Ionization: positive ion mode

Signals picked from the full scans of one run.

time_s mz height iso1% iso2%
985 715.680 1.9e1 - -
985 699.620 1.6e1 - -
985 142.102 1.3e1 - -
985 145.968 1.3e1 - -
985 149.026 1.2e1 - -
985 509.495 1.0e1 - -
985 590.570 4.2e1 - -
985 510.499 2.8e1 - -
985 575.522 2.6e1 - -
985 639.215 2.3e1 - -
985 535.503 2.1e1 - -
985 719.732 1.5e1 - -
986 611.196 4.8e1 - -
986 644.619 3.5e1 - -
986 310.325 1.3e1 - -
986 577.559 3.5e1 - -
986 690.692 2.5e1 - -
986 617.579 2.5e1 - -
986 567.572 2.4e1 - -
986 694.672 2.4e1 - -
986 229.148 1.3e1 - -
986 544.505 9.1e0 - -
987 524.517 3.6e1 - -
987 666.685 2.1e1 - -
987 105.958 9.1e0 - -
987 662.667 4.1e1 - -
987 579.574 3.0e1 - -
987 589.562 2.5e1 - -
987 506.485 1.1e1 - -
988 609.617 3.6e1 - -
988 610.616 3.6e1 - -
988 678.693 2.8e1 - -
988 527.535 2.0e1 - -
988 597.602 1.9e1 - -
988 112.520 1.1e1 - -
988 928.263 1.1e1 - -
988 301.144 9.0e0 - -
988 608.619 4.8e1 - -
988 546.504 1.9e1 - -
988 355.293 1.3e1 - -
989 631.609 2.4e1 - -
989 715.199 1.8e1 - -
989 545.493 1.4e1 - -
989 618.589 4.5e1 - -
989 591.563 4.1e1 - -
989 676.684 2.6e1 - -
989 102.078 1.5e1 - -
989 691.720 1.4e1 - -
990 654.625 2.1e1 - -
990 508.485 1.9e1 - -
990 564.554 4.7e1 - -
990 672.652 2.3e1 - -
991 616.587 2.7e1 - -
991 645.616 2.7e1 - -
991 537.516 2.4e1 - -
991 556.582 2.0e1 - -
991 142.096 9.7e0 - -
991 635.630 3.7e1 - -
991 548.529 3.1e1 - -
991 581.589 2.8e1 - -
991 539.536 2.2e1 - -
991 484.488 1.7e1 - -
991 515.431 1.0e1 - -
992 594.608 4.7e1 - -
992 650.653 4.4e1 - -
992 674.657 3.1e1 - -
992 628.588 2.6e1 - -
992 748.722 1.3e1 - -
992 604.578 5.1e1 - -
992 538.542 3.5e1 - -
992 103.961 2.7e1 - -
993 619.600 3.8e1 - -
993 574.532 3.4e1 - -
993 536.523 3.2e1 - -
993 633.611 2.6e1 - -
993 273.178 2.6e1 - -
993 658.618 2.3e1 - -
993 700.661 2.2e1 - -
993 570.487 2.0e1 - -
993 627.591 1.9e1 - -
993 493.464 1.2e1 - -
993 622.629 4.6e1 - -
993 554.567 3.6e1 50 -
993 540.548 3.3e1 - -
993 182.196 3.0e1 - -
993 522.505 2.5e1 - -
993 217.115 2.1e1 - -
993 612.645 1.4e1 - -
993 226.963 9.8e0 - -
994 512.520 2.9e1 - -
994 542.561 1.4e1 - -
994 487.358 1.4e1 - -
994 145.987 1.3e1 - -
994 583.471 9.1e0 - -
994 582.597 4.3e1 - -
994 577.560 2.3e1 - -
994 598.640 1.7e1 - -
995 549.506 2.1e1 - -
995 599.533 1.3e1 - -
995 754.721 9.7e0 - -
995 449.380 8.7e0 - -
995 592.581 5.3e1 - -
995 642.596 2.5e1 - -
995 668.630 2.1e1 - -
995 610.183 1.4e1 - -
995 443.352 1.3e1 - -
995 100.513 1.2e1 - -
996 636.643 3.3e1 - -
996 593.593 2.9e1 - -
996 666.670 2.7e1 - -
996 215.134 1.8e1 - -
996 742.744 1.2e1 - -
996 594.599 5.7e1 - -
996 606.591 4.6e1 - -
996 678.693 3.3e1 - -
996 526.539 2.3e1 - -
996 572.535 2.2e1 - -
996 531.438 1.8e1 - -
996 517.460 1.5e1 - -
996 485.378 1.3e1 - -
997 606.613 5.7e1 - -
997 568.589 4.5e1 - -
997 648.654 3.7e1 - -
997 603.568 3.2e1 - -
997 550.545 2.7e1 - -
997 622.633 5.0e1 - -
997 566.569 5.0e1 - -
997 102.087 2.1e1 - -
997 112.020 1.8e1 - -
997 105.961 1.4e1 - -
997 157.089 1.1e1 - -
998 646.636 4.1e1 - -
998 644.595 3.2e1 - -
998 611.522 1.7e1 - -
998 475.414 1.2e1 - -
998 359.255 1.1e1 - -
999 167.041 4.4e1 - -
999 651.678 2.5e1 - -
999 512.520 2.4e1 - -
999 143.964 1.3e1 - -
1000 604.592 3.3e1 - -
1000 567.568 2.9e1 - -
1000 556.581 2.4e1 - -
1000 150.036 2.1e1 - -
1000 113.135 1.2e1 - -
1000 610.623 4.3e1 - -
1000 658.620 3.2e1 - -
1000 630.598 3.0e1 - -
1000 647.633 2.6e1 - -
1000 563.535 2.4e1 - -
1000 102.094 1.6e1 - -
1000 480.453 1.5e1 - -
1001 338.355 5.1e1 - -
1001 576.553 3.6e1 - -
1001 602.566 3.0e1 - -
1001 676.674 2.9e1 - -
1001 555.575 1.9e1 - -
1001 500.522 1.3e1 - -
1001 355.286 1.3e1 - -
1001 416.381 1.3e1 - -
1001 670.632 2.2e1 - -
1001 728.710 1.6e1 - -
1001 612.570 1.4e1 - -
1001 619.466 1.2e1 - -
1002 623.634 2.9e1 - -
1002 496.490 1.5e1 - -
1002 590.574 4.4e1 - -
1002 575.553 1.9e1 - -
1002 481.473 1.4e1 - -
1002 492.470 9.1e0 - -
1003 592.588 4.5e1 - -
1003 550.542 3.8e1 - -
1003 565.563 2.6e1 - -
1003 539.540 1.9e1 - -
1003 721.661 1.3e1 - -
1003 338.348 4.2e1 - -
1003 540.550 3.0e1 - -
1003 359.250 1.4e1 - -
1003 184.995 1.0e1 - -
1004 562.531 3.2e1 - -
1004 616.591 2.9e1 - -
1004 742.733 1.0e1 - -
1004 648.643 4.1e1 - -
1004 595.599 3.3e1 - -
1004 574.541 2.9e1 - -
1004 607.603 2.8e1 - -
1004 103.963 2.6e1 - -
1004 603.586 2.0e1 - -
1004 675.667 1.8e1 - -
1005 643.592 2.4e1 - -
1005 556.598 1.4e1 - -
1005 503.440 1.1e1 - -
1005 579.577 3.4e1 - -
1005 567.574 3.1e1 - -
1005 577.553 2.9e1 - -
1005 103.960 2.6e1 - -
1005 600.553 1.8e1 - -
1005 629.569 1.8e1 - -
1005 722.695 1.8e1 - -
1005 658.522 8.8e0 - -
1006 593.584 3.7e1 - -
1006 579.569 3.0e1 - -
1006 520.502 2.2e1 - -
1006 517.442 1.0e1 - -
1006 112.023 9.1e0 - -
1006 561.522 2.2e1 - -
1006 747.746 1.0e1 - -
1007 620.614 4.4e1 - -
1007 622.629 4.0e1 - -
1007 568.583 4.3e1 - -
1007 537.171 3.4e1 - -
1007 524.535 2.7e1 - -
1007 565.554 2.4e1 - -
1007 589.536 2.3e1 - -
1007 532.492 1.9e1 - -
1007 484.506 1.6e1 - -
1007 229.143 1.6e1 - -
1008 619.607 3.2e1 - -
1008 635.626 3.0e1 - -
1008 714.683 2.1e1 - -
1008 355.309 1.5e1 - -
1008 105.962 9.1e0 - -
1009 646.637 4.5e1 - -
1009 552.550 4.4e1 - -
1009 662.653 3.8e1 - -
1009 182.193 3.1e1 - -
1009 598.620 1.5e1 - -
1009 559.497 1.4e1 - -
1009 541.124 1.1e1 - -
1009 578.574 5.0e1 - -
1010 618.604 4.3e1 - -
1010 692.690 3.5e1 - -
1010 688.668 3.0e1 - -
1010 649.657 2.6e1 - -
1010 657.619 2.2e1 - -
1010 580.586 5.4e1 - -
1010 610.625 4.4e1 - -
1010 512.538 1.9e1 - -
1010 600.545 1.9e1 - -
1010 339.354 1.5e1 - -
1011 634.625 4.8e1 - -
1011 538.537 3.9e1 - -
1011 661.648 2.5e1 - -
1011 549.512 2.2e1 - -
1011 521.492 1.6e1 - -
1011 243.890 1.0e1 - -
1011 157.092 9.1e0 - -
1011 517.482 9.1e0 - -
1011 636.650 4.5e1 - -
1011 616.588 3.9e1 - -
1011 550.550 3.4e1 - -
1011 647.627 3.2e1 - -
1011 359.252 1.8e1 - -
1011 514.545 1.7e1 - -
1011 725.675 1.1e1 - -
1012 524.526 3.2e1 - -
1012 182.199 2.9e1 - -
1012 642.601 2.5e1 - -
1012 728.706 1.5e1 - -
1012 606.598 5.0e1 - -
1012 607.593 4.6e1 - -
1012 536.532 3.5e1 - -
1012 591.570 2.7e1 - -
1012 613.527 1.9e1 - -
1012 511.532 1.3e1 - -
1013 566.570 5.0e1 - -
1013 602.566 3.8e1 - -
1013 644.616 3.1e1 - -
1013 652.668 2.9e1 - -
1013 599.525 1.6e1 - -
1013 583.609 1.5e1 - -
1013 226.961 1.2e1 - -
1013 579.576 3.0e1 - -
1013 623.629 3.0e1 - -
1013 603.562 2.9e1 - -
1013 577.560 2.6e1 - -
1013 508.489 1.8e1 - -
1013 129.990 1.4e1 - -
1014 633.626 2.8e1 - -
1014 672.641 2.6e1 - -
1014 533.479 2.3e1 - -
1014 561.519 2.1e1 - -
1014 414.283 1.8e1 - -
1014 585.506 1.2e1 - -
1014 736.643 9.7e0 - -
1014 622.632 4.5e1 - -
1014 648.643 3.5e1 - -
1014 538.542 3.3e1 - -
1014 548.532 3.0e1 - -
1014 510.506 2.8e1 - -
1014 695.658 2.0e1 - -
1014 124.090 1.3e1 - -
1014 540.428 9.3e0 - -
1015 621.612 3.6e1 - -
1015 551.525 2.7e1 - -
1015 563.537 2.6e1 - -
1015 640.664 1.7e1 - -
1015 532.493 1.5e1 - -
1015 229.144 1.4e1 - -
1015 105.958 9.1e0 - -
1015 635.634 3.3e1 - -
1015 589.547 2.3e1 - -
1015 644.625 2.3e1 - -
1015 265.973 1.4e1 - -
1015 530.484 1.1e1 - -
1016 592.587 4.7e1 - -
1016 643.601 3.0e1 - -
1016 573.501 2.4e1 - -
1016 661.652 1.9e1 - -
1016 525.527 1.7e1 - -
1016 507.466 1.7e1 - -
1016 494.478 1.6e1 - -
1016 560.524 2.3e1 - -
1016 682.636 1.9e1 - -
1016 301.151 1.3e1 - -
1017 633.615 3.0e1 - -
1017 688.653 2.2e1 - -
1017 601.553 2.1e1 - -
1017 259.163 9.1e0 - -
1017 644.608 2.5e1 - -
1017 671.616 1.4e1 - -
1018 534.514 2.4e1 - -
1018 354.352 2.7e1 - -
1018 340.676 1.6e1 - -
1018 599.546 1.5e1 - -
1019 340.035 5.7e1 - -
1019 211.179 5.4e1 - -
1019 240.239 3.8e1 - -
1019 352.326 3.3e1 - -
1019 339.012 3.1e1 - -
1019 149.034 1.3e1 - -
1020 198.194 4.0e1 - -
1020 248.176 2.2e1 - -
1020 629.592 1.7e1 - -
1020 282.289 3.6e1 - -
1020 664.688 2.6e1 - -
1021 639.557 9.1e0 - -
1021 193.163 5.5e1 - -
1021 340.179 3.4e1 - -
1021 486.269 1.9e1 - -
1021 587.534 1.9e1 - -
1021 515.439 1.0e1 - -
1022 596.614 5.0e1 - -
1022 646.618 3.5e1 - -
1022 658.638 3.0e1 - -
1022 273.179 2.9e1 - -
1023 413.287 4.9e1 - -
1023 554.556 4.1e1 - -
1023 538.535 3.6e1 - -
1023 631.612 3.4e1 - -
1023 391.287 3.4e1 - -
1023 570.492 2.9e1 - -
1023 718.717 2.1e1 - -
1023 359.245 9.1e0 - -
1023 552.566 3.6e1 - -
1023 643.613 2.7e1 - -
1023 452.409 1.3e1 - -
1024 564.563 5.4e1 - -
1024 645.623 3.6e1 - -
1024 658.623 2.9e1 - -
1024 526.545 2.8e1 - -
1024 669.622 2.4e1 - -
1024 730.730 1.9e1 - -
1024 443.338 1.8e1 - -
1024 616.588 4.1e1 - -
1024 640.572 2.2e1 - -
1025 633.607 3.8e1 - -
1025 103.959 2.2e1 - -
1025 701.414 1.0e1 - -
1025 391.299 3.5e1 - -
1025 551.540 3.0e1 - -
1025 441.312 2.5e1 - -
1025 575.426 2.1e1 - -
1025 511.509 1.4e1 - -
1025 760.662 1.1e1 - -
1026 564.553 5.6e1 - -
1026 546.509 3.9e1 - -
1026 182.199 3.7e1 - -
1026 454.444 9.1e0 - -
1026 505.458 9.1e0 - -
1026 747.541 5.1e1 - -
1026 630.593 4.5e1 - -
1026 672.638 3.7e1 - -
1026 644.621 3.4e1 - -
1026 522.499 3.2e1 - -
1026 570.478 2.7e1 - -
1026 597.636 2.2e1 - -
1026 525.522 2.1e1 - -
1026 507.474 1.9e1 - -
1026 393.302 1.6e1 - -
1026 528.561 1.4e1 - -
1026 597.523 1.3e1 - -
1026 236.165 1.3e1 - -
1026 749.526 1.3e1 - -
1026 171.159 1.1e1 - -
1027 602.568 4.5e1 - -
1027 561.514 3.3e1 - -
1027 149.030 1.8e1 - -
1027 105.959 1.2e1 - -
1027 331.218 1.2e1 - -
